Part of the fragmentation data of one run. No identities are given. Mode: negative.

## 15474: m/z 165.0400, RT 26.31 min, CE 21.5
# Strong
121.0282; 149.0081; 165.0401
# Medium
93.0330; 96.9588; 150.0095

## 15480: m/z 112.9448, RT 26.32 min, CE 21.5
# Strong
68.9942
# Weak
59.0487

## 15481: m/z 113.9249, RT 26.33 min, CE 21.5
# Strong
68.9942; 69.9976; 113.9250
# Medium
59.0486; 97.9298
# Weak
57.0330; 109.9430

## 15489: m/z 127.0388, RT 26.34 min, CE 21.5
# Strong
83.0486; 127.0388
# Medium
74.9935

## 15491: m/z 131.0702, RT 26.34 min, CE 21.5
# Strong
85.0644; 87.0437; 99.9242; 113.9250; 131.0702

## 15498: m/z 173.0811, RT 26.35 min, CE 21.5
# Strong
111.0802; 173.0812
# Medium
59.0122; 129.8781
# Weak
69.0720; 74.0807; 115.9196; 116.9270; 127.1116; 129.0546; 129.0914; 145.0342; 145.0857

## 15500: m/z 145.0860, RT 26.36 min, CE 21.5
# Strong
100.9322; 115.9194
# Medium
83.0488; 99.0804; 99.9242; 101.0594; 116.9193; 145.0855
# Weak
101.9323; 116.9272

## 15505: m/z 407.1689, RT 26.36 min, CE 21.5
# Strong
69.9325; 112.9843
# Medium
69.9283
# Weak
68.9944; 76.0147

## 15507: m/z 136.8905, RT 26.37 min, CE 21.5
# Strong
93.0332; 136.8907
# Medium
78.9576; 108.0201
# Weak
126.9219; 131.8652

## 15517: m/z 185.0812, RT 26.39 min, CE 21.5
# Strong
140.8987; 141.0909; 156.8938; 185.0812
# Medium
125.0956; 138.8895
# Weak
50.9512; 52.0523; 53.0071; 96.1187; 139.8879

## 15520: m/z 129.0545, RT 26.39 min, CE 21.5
# Strong
85.0281
# Medium
71.9637; 101.0227; 105.0699; 111.8445; 129.0540

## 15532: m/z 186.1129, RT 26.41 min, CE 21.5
# Strong
125.0959; 186.1128
# Medium
139.8886; 142.8969; 158.8919
# Weak
97.9133; 99.9237; 112.9839; 127.8882; 141.9045; 142.0947; 142.1222

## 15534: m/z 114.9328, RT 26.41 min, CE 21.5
# Strong
68.9943; 99.9244; 114.9327
# Medium
71.0124; 97.9299

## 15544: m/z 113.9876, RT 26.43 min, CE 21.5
# Strong
68.9943; 69.9976
# Medium
113.9877
# Weak
54.9912; 57.0331; 59.0486; 70.0281; 97.9299

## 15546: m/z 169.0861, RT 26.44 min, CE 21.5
# Strong
125.0958; 169.0861
# Medium
125.0594
# Weak
71.0486; 83.0488; 92.9269; 97.0643; 123.0802; 126.0996; 127.0752; 132.8667

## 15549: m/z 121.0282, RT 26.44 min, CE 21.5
# Strong
121.0282
# Weak
57.0874; 60.8879; 61.9983; 94.0285

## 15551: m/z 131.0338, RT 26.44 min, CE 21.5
# Strong
85.0642; 87.0437; 99.9245; 113.9250; 131.0335

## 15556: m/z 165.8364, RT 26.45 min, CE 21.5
# Strong
165.8364
# Weak
63.9541; 93.0331; 106.0824; 112.1504

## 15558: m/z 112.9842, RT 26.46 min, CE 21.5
# Strong
68.9942
# Medium
112.9842
# Weak
59.0487; 69.4283; 69.4326

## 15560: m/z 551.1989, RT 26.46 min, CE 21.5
# Strong
112.9842
# Medium
68.9942

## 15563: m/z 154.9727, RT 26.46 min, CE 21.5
# Strong
60.9856; 112.9842
# Medium
58.9900; 68.9942
# Weak
101.0371; 110.9829; 111.0440; 111.0798; 154.9728

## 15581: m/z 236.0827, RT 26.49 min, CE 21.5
# Strong
103.9188; 176.0245; 178.0401
# Medium
71.0823; 71.0865; 87.9238; 91.9299; 106.9418; 107.9250; 123.9439; 145.9293; 146.9369; 155.9403; 174.0088; 190.9272; 203.9406; 236.0823
# Weak
173.0293

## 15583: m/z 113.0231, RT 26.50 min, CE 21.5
# Strong
68.9942
# Weak
59.0488

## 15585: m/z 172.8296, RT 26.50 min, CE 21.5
# Strong
111.0801; 172.8299
# Medium
71.0151; 129.8780
# Weak
53.0083; 59.0122; 78.9535; 112.9842; 127.1115; 128.8797; 129.0545; 129.0809; 129.0909; 145.0349; 145.0863; 154.9457; 156.8939

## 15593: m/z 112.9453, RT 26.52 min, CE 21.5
# Strong
68.9943
# Weak
59.0487

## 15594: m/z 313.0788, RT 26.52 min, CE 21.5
# Strong
75.0072; 91.0206
# Medium
71.0467; 163.8395; 255.2320; 297.0480
# Weak
62.0436; 93.0002; 112.9836

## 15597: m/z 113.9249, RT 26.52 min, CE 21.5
# Strong
68.9942; 69.9976; 113.9249
# Medium
97.9299
# Weak
59.0487; 70.0281; 92.8955

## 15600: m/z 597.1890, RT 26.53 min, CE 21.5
# Strong
115.9196; 158.9744
# Medium
100.9323; 112.9847; 345.8851

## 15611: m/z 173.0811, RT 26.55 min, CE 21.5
# Strong
111.0801; 129.8779; 173.0810
# Medium
59.0123; 129.0911
# Weak
99.9242; 112.0837; 115.0387; 115.9191; 116.9273; 127.1116; 129.0542; 155.0343; 155.8856

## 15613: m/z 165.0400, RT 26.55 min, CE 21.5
# Strong
69.9857; 121.0283; 149.0084; 165.0400
# Medium
54.8940; 59.0331; 69.9899; 96.9585; 121.0649; 132.8626; 133.1262

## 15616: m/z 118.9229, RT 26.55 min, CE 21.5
# Strong
118.9233
# Medium
100.9243

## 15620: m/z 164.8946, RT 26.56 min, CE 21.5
# Strong
121.0283; 149.0085; 164.8939
# Medium
93.0331; 96.9586; 121.0645

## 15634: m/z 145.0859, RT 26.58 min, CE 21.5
# Strong
100.9322; 115.9194
# Medium
83.0487; 99.0801; 99.9240; 101.0593; 116.9193; 145.0858
# Weak
56.9509; 62.9286; 81.0331; 101.9322; 116.9268

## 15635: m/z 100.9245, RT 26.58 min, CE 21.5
# Strong
100.9246
# Weak
70.0953

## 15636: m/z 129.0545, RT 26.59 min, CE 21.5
# Strong
71.1899; 71.1950; 71.1983; 85.0282
# Medium
50.4645; 58.6707; 63.8764; 66.8657; 76.8614; 78.5058; 83.8042; 125.6820

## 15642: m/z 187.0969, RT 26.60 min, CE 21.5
# Strong
125.0959; 187.0969
# Medium
142.8970; 143.8978; 158.8920; 159.8929
# Weak
57.9742; 59.0124; 99.9244; 115.9194; 116.9273; 125.0599; 126.0994; 143.0704; 169.0865

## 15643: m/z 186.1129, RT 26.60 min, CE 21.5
# Strong
125.0960; 158.8920; 186.1127
# Medium
142.8972
# Weak
52.9793; 57.9742; 99.9240; 127.8883; 139.8885; 140.8871; 141.9036; 154.8634; 169.0861

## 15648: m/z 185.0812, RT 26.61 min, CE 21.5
# Strong
140.8988; 141.0908; 156.8939; 185.0811
# Medium
123.0803; 125.0956; 138.8894; 139.8884
# Weak
75.9695

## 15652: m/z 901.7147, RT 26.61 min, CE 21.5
# Strong
71.1902; 71.1962; 71.1997; 74.4381; 75.7768; 78.8325; 95.6007; 128.2006; 129.2362; 140.9593; 154.3694; 202.4064; 221.6593; 266.0304

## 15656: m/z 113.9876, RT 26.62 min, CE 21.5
# Strong
68.9943; 69.9976
# Medium
70.0747; 113.9876
# Weak
57.0330; 59.0487; 97.9300

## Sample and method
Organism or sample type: Solanum lycopersicum
Mass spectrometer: Thermo Q Exactive Plus Orbitrap
Study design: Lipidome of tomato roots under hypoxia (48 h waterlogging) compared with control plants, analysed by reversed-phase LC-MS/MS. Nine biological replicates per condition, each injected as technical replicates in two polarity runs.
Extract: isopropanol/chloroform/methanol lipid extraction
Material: roots
Treatment: hypoxia (48 h waterlogging)
Strain: Moneymaker
Method: C30 reversed phase, negative mode
Title: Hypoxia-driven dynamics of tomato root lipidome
